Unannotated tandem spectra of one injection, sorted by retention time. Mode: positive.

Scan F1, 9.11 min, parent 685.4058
303.085, 100
685.410, 32
304.085, 17
149.026, 6

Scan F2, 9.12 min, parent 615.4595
615.462, 100
323.222, 17
216.921, 9
200.957, 7
320.864, 7
226.962, 6
303.080, 6
195.101, 5
218.927, 5
349.249, 5
557.375, 5
321.208, 4
200.936, 4
158.957, 4
259.939, 4
411.005, 4
480.346, 4

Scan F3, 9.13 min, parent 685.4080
303.084, 100
685.408, 30
304.088, 14
149.027, 6

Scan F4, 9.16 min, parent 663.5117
663.514, 100
383.334, 35
226.955, 30
303.078, 22
200.956, 21
661.419, 14
660.490, 12
351.242, 11
661.477, 11
158.964, 10
593.405, 10
407.288, 10
384.339, 8
135.007, 8
597.446, 7
190.920, 7
320.866, 6
352.250, 6
335.252, 6
418.921, 6
378.809, 6
275.194, 6

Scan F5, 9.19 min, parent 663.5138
663.513, 100
351.248, 12
661.496, 8
303.085, 5
200.959, 4
158.965, 4
660.525, 4
226.957, 3
352.253, 3
341.207, 2
200.924, 2
597.438, 2
226.929, 2
304.084, 2
660.468, 2
407.226, 2
408.276, 2
629.476, 2
625.475, 2
313.281, 1
383.319, 1
603.508, 1

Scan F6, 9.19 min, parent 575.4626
575.459, 100
319.225, 63
291.199, 13
320.231, 13
573.432, 13
135.005, 11
200.959, 9
319.174, 8
164.922, 6
572.431, 5
371.155, 5
142.931, 5
321.232, 5
164.900, 4
176.072, 4
132.991, 4
185.891, 4
320.199, 4
270.238, 4
158.961, 4
505.306, 4
336.917, 4

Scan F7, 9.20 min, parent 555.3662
555.363, 100
303.088, 44
216.922, 20
552.637, 18
158.967, 16
245.070, 11
304.093, 10
226.946, 9
149.026, 9
553.453, 9
500.312, 8
203.101, 7
142.953, 7
142.935, 7
305.183, 7
200.953, 7
305.076, 6
109.099, 6
217.080, 5
252.971, 5

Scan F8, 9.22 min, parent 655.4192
655.417, 100
303.084, 22
653.441, 15
653.389, 4
226.952, 4
304.090, 3
359.139, 3
216.916, 3
244.979, 3
149.027, 3
600.290, 2
599.367, 2
652.455, 2
600.344, 2
200.957, 2
317.114, 2
359.170, 2
599.324, 1
617.502, 1
588.490, 1
210.090, 1
317.215, 1

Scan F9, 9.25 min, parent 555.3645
555.364, 100
303.083, 15
216.928, 4
149.027, 4
158.964, 4
304.080, 3
499.284, 2
303.008, 2
226.958, 2
552.647, 2
245.073, 2
500.305, 2
200.953, 1
499.237, 1
148.998, 1
313.185, 1
291.195, 1
247.021, 1
552.485, 1
171.004, 1
351.290, 1
176.070, 1

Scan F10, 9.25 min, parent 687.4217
303.085, 100
304.086, 12
687.422, 11
685.427, 10

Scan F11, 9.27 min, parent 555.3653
555.364, 100
303.084, 25
216.928, 11
158.964, 11
226.950, 10
499.317, 5
149.022, 5
200.955, 4
552.629, 3
552.560, 3
171.011, 2
304.093, 2
217.926, 2
513.382, 2
159.948, 2
553.639, 2
553.440, 2
247.014, 2
244.929, 2
553.275, 2

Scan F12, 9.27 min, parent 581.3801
581.381, 100
303.079, 22
164.922, 6
200.956, 5
176.067, 4
525.337, 4
245.070, 4
226.950, 3
107.970, 3
252.878, 3
304.092, 3
184.897, 3
174.960, 2
148.996, 2
244.983, 2
368.927, 2
269.247, 2
149.024, 2
320.861, 2
323.180, 2
311.152, 2
153.083, 2

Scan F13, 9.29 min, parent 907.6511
226.952, 100
362.923, 55
430.917, 45
303.089, 36
294.929, 27
158.968, 22
631.494, 18
336.925, 17
624.478, 14
270.975, 14
200.953, 12
905.600, 12
216.930, 11
498.891, 11
363.935, 11
629.478, 10
631.433, 10
623.436, 10
633.490, 10
362.863, 9
624.439, 9
905.523, 8

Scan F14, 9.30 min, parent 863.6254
863.622, 100
226.952, 12
158.967, 7
303.082, 6
200.954, 4
216.925, 4
320.870, 3
861.605, 2
135.003, 2
861.479, 2
226.918, 2
218.927, 2
860.198, 2
359.152, 2
861.561, 2
352.893, 2
861.522, 2
294.942, 2
583.433, 1
657.470, 1
861.439, 1
326.871, 1

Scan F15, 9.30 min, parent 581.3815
581.381, 100
303.085, 38
226.956, 19
158.961, 10
244.975, 9
164.916, 9
190.929, 8
142.923, 6
200.958, 6
177.038, 6
149.017, 6
166.920, 5
304.059, 5

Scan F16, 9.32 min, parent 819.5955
819.596, 100
226.955, 5
158.962, 3
303.087, 2
200.956, 2
216.924, 2
817.537, 1
303.054, 1
817.646, 1
336.918, 1
817.594, 1
378.922, 1
816.602, 1
413.337, 1
218.924, 1
270.976, 1
216.893, 1
763.506, 1
310.935, 1
450.829, 1
359.026, 1
200.935, 1

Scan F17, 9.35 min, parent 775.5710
775.569, 100
200.950, 5
773.556, 3
226.952, 2
303.084, 2
336.919, 2
772.610, 2
368.882, 2
773.601, 2
437.194, 2
216.920, 1
773.481, 1
174.957, 1
184.074, 1
310.930, 1
158.965, 1
210.116, 1
301.135, 1
359.126, 1
484.220, 1
637.475, 1
232.907, 1

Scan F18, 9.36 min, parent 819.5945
819.597, 100
226.949, 21
216.924, 19
158.967, 11
200.952, 11
564.368, 6
303.081, 6
815.590, 5
817.564, 5
114.070, 5
412.849, 5
560.516, 5
463.215, 5
270.937, 5
546.875, 4
751.589, 4
817.460, 4
272.950, 4
668.730, 4

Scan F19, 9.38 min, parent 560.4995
560.499, 100
305.207, 44
158.967, 7
191.029, 6
306.205, 5
333.236, 5
226.950, 4
200.942, 4
305.161, 4
305.123, 3
218.918, 2
543.499, 2
332.222, 2
421.305, 2
334.243, 2
290.949, 2

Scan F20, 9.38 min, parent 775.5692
775.573, 100
200.953, 10
226.953, 10
158.967, 6
336.932, 5
303.084, 3
232.895, 2
174.955, 2
773.536, 2
437.201, 2
226.899, 2
230.966, 2
560.488, 2
244.978, 2
184.072, 1
242.943, 1
569.381, 1
331.225, 1
310.920, 1
349.005, 1
773.427, 1
304.095, 1

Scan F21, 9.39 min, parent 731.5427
731.542, 100
226.953, 6
303.080, 2
200.962, 1
729.491, 1
158.965, 1
560.472, 1
304.050, 1
184.893, 1
561.484, 1
294.926, 1
336.912, 1
334.198, 1
728.513, 1
321.866, 1

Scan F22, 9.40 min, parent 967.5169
303.084, 100
226.952, 62
304.090, 21
158.966, 8
688.432, 7
687.419, 6
362.924, 5
216.899, 5
303.010, 5

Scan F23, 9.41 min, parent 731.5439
731.543, 100
226.953, 7
303.084, 3
200.954, 2
158.965, 2
135.003, 1
320.877, 1
729.532, 1
270.982, 1
729.574, 1
663.514, 1
264.175, 1
341.206, 1
216.919, 1
409.259, 1
217.200, 1
335.259, 1
687.439, 1
388.848, 1
349.199, 1
362.926, 1
560.508, 1

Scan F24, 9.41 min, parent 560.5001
560.499, 100
218.916, 20
305.204, 17
333.243, 12
196.138, 10
200.956, 10
226.952, 9
158.966, 6
286.039, 6
191.033, 6
557.413, 5
225.118, 5
334.211, 4
501.679, 4
263.167, 4

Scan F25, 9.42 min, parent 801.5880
801.583, 100
226.954, 26
200.956, 19
362.928, 10
158.964, 9
216.923, 8
184.073, 6
799.597, 6
303.092, 5
799.540, 5
396.926, 4
227.958, 4
430.924, 4
294.927, 3
216.903, 3
326.902, 3
503.327, 3
615.486, 3
269.994, 3
231.103, 3
319.188, 3
214.087, 3

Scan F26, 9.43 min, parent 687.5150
687.516, 100
303.079, 6
685.430, 3
226.951, 2
216.926, 1
297.181, 1
304.088, 1
359.156, 1
685.302, 1
560.517, 1
301.215, 1
359.129, 1
684.441, 1
575.389, 1
200.941, 1
218.910, 1
389.269, 1
319.085, 1
404.834, 1
169.093, 1
174.954, 1
270.971, 1

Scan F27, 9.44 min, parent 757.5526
757.557, 100
226.954, 13
216.917, 5
158.965, 5
420.878, 4
200.920, 4
301.212, 4
303.084, 4
755.484, 4
297.181, 3
755.538, 3
352.893, 3
200.959, 3
184.079, 2
463.301, 2
291.192, 2
384.845, 2
295.953, 2
404.911, 2
554.378, 2
503.316, 2
362.916, 2

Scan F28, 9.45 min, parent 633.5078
226.953, 100
633.510, 53
158.966, 40
631.494, 25
321.217, 11
321.244, 10
562.484, 9
377.253, 9
349.204, 8
359.145, 8
135.005, 6
349.230, 6
347.215, 5
319.213, 5
569.385, 5
348.232, 5
362.923, 5
200.960, 4
291.900, 4
209.118, 4
375.266, 4
184.895, 4

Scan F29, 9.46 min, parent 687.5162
687.513, 100
303.082, 45
685.432, 7
304.092, 4
218.919, 3
216.923, 2
685.385, 2
685.532, 2
149.027, 2

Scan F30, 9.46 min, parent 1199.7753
1199.771, 100
226.953, 4
1197.755, 4
1197.689, 2
362.931, 2
556.877, 2
675.362, 2
303.096, 2
1197.586, 2
378.911, 1
218.930, 1
789.807, 1
861.535, 1
899.599, 1
625.818, 1
1195.830, 1
243.945, 1
315.001, 1
724.767, 1

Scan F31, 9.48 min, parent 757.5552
757.558, 100
226.956, 17
158.963, 12
216.922, 10
303.077, 10
200.954, 8
755.540, 7
420.876, 7
297.184, 6
352.915, 5
352.808, 5
301.135, 5
755.475, 5
174.032, 4
688.401, 4
297.165, 4
619.488, 4
268.940, 4
754.571, 4
285.922, 3
653.491, 3

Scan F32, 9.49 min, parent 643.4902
643.487, 100
200.953, 2
349.235, 1
351.242, 1
641.518, 1
531.370, 1
216.917, 1
641.421, 1
532.371, 1
363.259, 1
218.920, 1
573.415, 1
302.187, 1
641.370, 1
264.261, 1
303.097, 1
641.466, 1

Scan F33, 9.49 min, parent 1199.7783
1199.778, 100
226.954, 7
1197.757, 5
216.928, 4
352.895, 4
362.923, 3
294.933, 3
633.521, 3
404.921, 3
556.866, 2
488.862, 2
200.985, 2
301.200, 2
297.168, 2
690.254, 2
1182.779, 2
687.391, 2
488.825, 2

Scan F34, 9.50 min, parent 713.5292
713.530, 100
226.949, 7
200.949, 4
711.479, 4
303.074, 3
158.966, 3
216.918, 3
645.498, 3
711.433, 3
176.069, 3
245.076, 2
362.920, 2
325.205, 2
336.910, 2
496.282, 2
299.193, 2
677.542, 2
711.380, 2
134.999, 2
164.918, 2
306.979, 2

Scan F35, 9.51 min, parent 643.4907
643.487, 100
200.960, 5
158.969, 4
349.233, 3
573.405, 2
226.952, 2
244.982, 2
351.253, 1
351.223, 1
282.274, 1
641.518, 1
223.124, 1
531.370, 1
641.465, 1
354.880, 1
640.482, 1
419.300, 1
340.349, 1
176.999, 1
216.910, 1
359.126, 1

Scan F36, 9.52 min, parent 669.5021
669.507, 100
226.952, 12
200.951, 10
158.967, 9
311.296, 9
135.000, 4
303.093, 3
216.921, 3
667.382, 3
311.255, 2
226.913, 2
359.163, 2
312.302, 2
201.961, 2
541.435, 2
192.923, 2
557.358, 2
631.450, 2
190.929, 2
235.154, 2
260.948, 2
325.188, 2

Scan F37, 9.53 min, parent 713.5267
713.531, 100
303.080, 29
226.951, 23
200.948, 8
216.924, 8
304.079, 8
158.973, 6
135.004, 5
360.157, 5
336.873, 5
587.472, 4
319.214, 4
361.173, 4

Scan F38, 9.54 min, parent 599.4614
599.462, 100
158.964, 12
200.952, 9
226.951, 8
135.007, 3
487.356, 2
597.505, 2
596.595, 2
270.984, 2
190.923, 2
597.471, 2
346.275, 1
303.084, 1
307.213, 1
319.200, 1
304.092, 1
312.331, 1
294.934, 1
311.289, 1
319.224, 1
333.226, 1
347.260, 1

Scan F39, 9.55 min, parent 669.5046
669.506, 100
226.954, 28
200.954, 28
359.134, 8
158.962, 7
311.293, 5
312.296, 4
326.911, 4
303.083, 4
667.467, 4
111.117, 4
135.002, 4
294.942, 3
200.012, 3
303.056, 3
602.502, 3
622.060, 3
184.981, 3
198.127, 2
327.224, 2
333.260, 2
667.615, 2

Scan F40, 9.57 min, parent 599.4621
599.466, 100
200.953, 31
226.950, 17
158.964, 9
319.225, 6
597.500, 5
190.923, 4
336.917, 3
596.495, 3
326.917, 3
328.305, 3
303.088, 3
226.909, 3
192.916, 3
400.385, 3
187.075, 3
283.257, 2
270.994, 2
303.052, 2
376.907, 2
347.325, 2
132.990, 2

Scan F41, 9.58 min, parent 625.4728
625.472, 100
622.029, 80
226.955, 35
216.923, 23
623.040, 19
623.006, 14
341.205, 13
319.221, 11
340.369, 11
200.953, 11
158.967, 10
218.923, 9
158.947, 7
560.495, 7
311.299, 7
621.888, 6
331.958, 5
303.066, 5
340.336, 5
312.303, 5
539.973, 5
218.898, 5

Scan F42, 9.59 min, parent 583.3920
583.387, 100
303.086, 25
175.032, 13
158.966, 13
135.000, 12
226.960, 8
331.217, 7
200.954, 7
244.973, 7
309.968, 6
323.050, 5
181.085, 5
243.914, 5

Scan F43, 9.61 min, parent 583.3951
583.393, 100
303.086, 17
244.980, 5
149.023, 4
158.963, 3
529.354, 3
226.950, 3
581.369, 2
529.323, 2
304.076, 2
305.088, 2
581.474, 2
320.864, 2
135.006, 2
309.164, 2
527.330, 2
250.872, 2
200.947, 2
384.820, 2
549.455, 2
171.006, 2
184.877, 2

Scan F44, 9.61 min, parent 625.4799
625.473, 100
622.025, 80
226.948, 66
623.037, 38
158.964, 33
216.923, 32
621.922, 17
200.954, 16
343.212, 15
540.011, 13
558.014, 10
319.200, 9
340.366, 9
557.990, 8
455.987, 8
391.975, 8
340.321, 8
343.186, 7
227.955, 7
296.955, 7
303.078, 6
342.206, 6

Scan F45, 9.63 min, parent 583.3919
583.394, 100
303.084, 15
226.949, 4
304.085, 3
149.023, 3
245.078, 3
527.339, 3
581.448, 3
243.941, 2
176.066, 2
581.408, 2
244.984, 2
107.968, 2
200.954, 2
158.968, 1
329.205, 1
513.392, 1
301.101, 1
312.048, 1
304.059, 1
253.862, 1
359.215, 1

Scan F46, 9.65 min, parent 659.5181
659.514, 100
319.219, 21
657.502, 18
377.262, 15
226.952, 10
158.964, 8
375.259, 6
209.113, 6
200.956, 6
320.169, 6
378.273, 6
320.224, 5
216.922, 5
341.310, 4
320.202, 4
184.893, 4
135.007, 4
454.841, 4
252.973, 4
341.241, 4
304.088, 3
336.935, 3

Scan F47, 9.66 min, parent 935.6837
935.673, 100
226.951, 66
362.916, 15
430.912, 15
158.965, 13
200.949, 13
659.520, 8
243.936, 7
216.929, 7
303.089, 7
226.908, 6
216.912, 6
931.528, 6
660.523, 5
294.932, 5
799.443, 5
304.093, 5
540.874, 5
268.943, 5
394.896, 5
933.646, 5
798.480, 5

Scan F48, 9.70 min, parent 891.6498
891.647, 100
226.953, 42
303.082, 26
359.148, 23
158.966, 17
200.956, 13
360.148, 10
304.082, 8
216.924, 5
135.003, 5
352.894, 5
464.876, 5
887.622, 5
344.864, 4
889.499, 4
361.132, 4
430.907, 4
404.927, 4
362.904, 4
422.932, 4
889.699, 4
515.994, 4

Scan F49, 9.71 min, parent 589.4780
589.478, 100
333.236, 75
334.247, 24
335.255, 9
158.971, 6
200.950, 5
216.923, 5
134.998, 5
226.951, 4
333.155, 4
586.451, 3
587.519, 3
305.215, 3
587.467, 3

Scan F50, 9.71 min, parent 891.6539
891.653, 100
303.085, 62
226.955, 42
359.148, 34
200.955, 15
158.967, 12
303.041, 12
216.918, 9
430.905, 8
352.903, 8
360.147, 7
614.488, 7
218.924, 7
336.922, 7
359.065, 7
359.112, 7
158.917, 7
540.888, 6
227.958, 6
282.894, 6
889.646, 6
304.089, 6

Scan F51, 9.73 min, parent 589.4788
589.479, 100
333.240, 98
334.244, 23
200.951, 6
335.249, 6

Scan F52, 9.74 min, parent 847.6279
847.631, 100
226.954, 16
303.079, 14
200.957, 12
336.926, 9
158.968, 6
216.927, 5
134.999, 5
420.896, 4
844.668, 4
200.882, 4
404.917, 4
362.920, 3
312.299, 3
845.584, 3
359.159, 3
310.937, 3
305.082, 3
312.948, 3
317.242, 3
437.195, 3
271.984, 3

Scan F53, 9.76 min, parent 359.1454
359.144, 100
303.084, 34
149.016, 10
286.307, 6

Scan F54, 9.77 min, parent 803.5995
803.605, 100
226.952, 30
200.956, 11
158.970, 8
270.978, 7
362.930, 7
216.925, 5
303.085, 4
294.942, 4
135.000, 4
326.917, 3
801.475, 3
328.876, 3
336.920, 3
801.593, 3
310.940, 3
800.528, 3
801.544, 2
200.905, 2
801.684, 2
218.926, 2
541.434, 2

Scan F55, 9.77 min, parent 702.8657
226.953, 100
303.082, 27
158.964, 20
304.082, 7
294.939, 6
227.959, 5
700.544, 5
430.922, 4

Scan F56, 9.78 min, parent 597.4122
597.417, 100
158.967, 42
303.082, 30
226.951, 26
200.953, 25
216.925, 8
135.004, 7
245.081, 7
304.106, 6
304.077, 6
289.012, 5
246.069, 4
125.138, 4
268.966, 4
311.275, 4
353.881, 4
149.026, 4
338.921, 4
186.889, 4
541.344, 4
192.927, 4
324.874, 4

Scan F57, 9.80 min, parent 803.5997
226.953, 100
803.600, 84
200.961, 25
270.979, 15
142.124, 11
158.951, 11
158.968, 10
801.606, 10
801.444, 9
328.896, 8
216.923, 7
135.007, 6
430.913, 6
685.435, 6
362.929, 6
506.355, 6
359.150, 5
547.383, 5
198.150, 4
228.951, 4

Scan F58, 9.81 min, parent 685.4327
685.434, 100

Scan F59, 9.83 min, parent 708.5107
495.264, 100
607.388, 96
551.327, 79
663.452, 43
664.456, 28
608.392, 27
200.954, 27
552.332, 26
496.263, 21
439.200, 13
497.267, 11
226.946, 9
664.392, 8
174.960, 8
708.507, 8
325.219, 7
376.950, 7
639.505, 7
440.200, 7
496.189, 7
158.953, 6
609.388, 6

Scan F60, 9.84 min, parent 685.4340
685.435, 100

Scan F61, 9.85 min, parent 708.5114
495.262, 100
551.329, 97
607.390, 69
608.398, 39
663.447, 38
496.271, 33
226.949, 22
552.323, 21
200.951, 20
439.186, 18
664.441, 18
158.967, 12
706.551, 11
216.925, 11
303.073, 10
551.240, 10
184.080, 9
609.406, 8
268.925, 8
607.300, 8
158.940, 7
495.136, 7

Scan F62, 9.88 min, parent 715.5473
715.551, 100
325.213, 24
301.212, 16
326.210, 8
226.951, 7
200.948, 6
325.154, 5
311.009, 4
158.968, 4
713.434, 3
313.231, 3
713.573, 3
218.918, 3
243.931, 3
303.062, 3
329.239, 2
335.226, 2

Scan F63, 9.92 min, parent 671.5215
671.525, 100
303.089, 20
226.957, 7
304.088, 6
669.423, 5
135.001, 3
226.934, 3
227.957, 3
270.982, 3
303.028, 2
200.953, 2
669.524, 2
669.344, 2
668.411, 2
639.496, 2
216.921, 2
160.973, 2
209.041, 2
271.983, 2
307.073, 2
158.956, 2
421.324, 2

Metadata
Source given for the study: animalia
Instrument: maXis
Preparation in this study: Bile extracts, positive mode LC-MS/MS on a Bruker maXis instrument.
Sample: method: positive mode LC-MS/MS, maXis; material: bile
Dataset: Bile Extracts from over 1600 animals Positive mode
